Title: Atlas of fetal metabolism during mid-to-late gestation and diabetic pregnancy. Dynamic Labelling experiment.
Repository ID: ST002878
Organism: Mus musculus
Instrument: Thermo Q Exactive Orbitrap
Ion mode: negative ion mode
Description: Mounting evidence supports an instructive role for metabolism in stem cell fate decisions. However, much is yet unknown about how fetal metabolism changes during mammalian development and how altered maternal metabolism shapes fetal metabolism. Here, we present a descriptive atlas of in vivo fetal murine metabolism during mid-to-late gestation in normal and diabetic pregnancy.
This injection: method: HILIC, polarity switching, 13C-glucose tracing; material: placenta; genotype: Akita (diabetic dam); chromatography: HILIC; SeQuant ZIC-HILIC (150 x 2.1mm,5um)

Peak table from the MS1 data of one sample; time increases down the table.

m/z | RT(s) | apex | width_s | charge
198.8909 | 27 | 8.2e3 | 24 | -
120.9472 | 27 | 6.8e3 | 31 | -
344.8478 | 27 | 6.6e3 | 20 | -
240.8807 | 27 | 6.5e3 | 21 | -
371.9650 | 27 | 5.6e3 | 17 | -
253.1435 | 27 | 5.5e3 | 31 | -
264.0045 | 27 | 5.2e3 | 17 | -
304.8548 | 30 | 7.5e3 | 27 | -
196.0965 | 30 | 5.9e3 | 57 | -
183.0656 | 33 | 5.9e3 | 24 | -
208.9333 | 37 | 6.2e3 | 17 | -
127.9297 | 37 | 5.6e3 | 50 | -
136.0152 | 40 | 6.8e3 | 71 | -
239.1281 | 40 | 5.2e3 | 27 | -
377.1408 | 47 | 6.8e3 | 71 | -
278.9274 | 47 | 6.7e3 | 57 | -
375.2467 | 47 | 6.6e3 | 68 | -
199.9529 | 47 | 5.9e3 | 74 | -
145.0502 | 50 | 2.1e4 | 31 | -
108.0202 | 50 | 8.4e3 | 40 | -
138.0294 | 50 | 7.0e3 | 34 | -
225.0756 | 54 | 7.0e3 | 34 | -
355.0966 | 54 | 6.2e3 | 37 | -
202.9513 | 54 | 5.8e3 | 47 | -
188.0915 | 57 | 6.7e3 | 47 | -
155.0334 | 57 | 6.6e3 | 34 | -
105.0542 | 57 | 6.1e3 | 61 | -
125.0229 | 60 | 6.0e3 | 57 | -
137.0592 | 64 | 6.7e3 | 54 | -
124.0059 | 64 | 6.6e3 | 50 | -
605.8831 | 64 | 6.2e3 | 27 | -
151.0499 | 64 | 5.9e3 | 51 | -
206.9486 | 67 | 1.0e5 | 94 | -
433.9473 | 67 | 7.8e3 | 57 | -
580.8096 | 67 | 7.0e3 | 30 | -
259.9315 | 67 | 6.5e3 | 47 | -
312.9131 | 71 | 6.9e4 | 88 | -
290.0282 | 71 | 3.0e4 | 88 | -
210.1123 | 71 | 7.6e3 | 61 | -
499.9194 | 71 | 7.2e3 | 34 | -
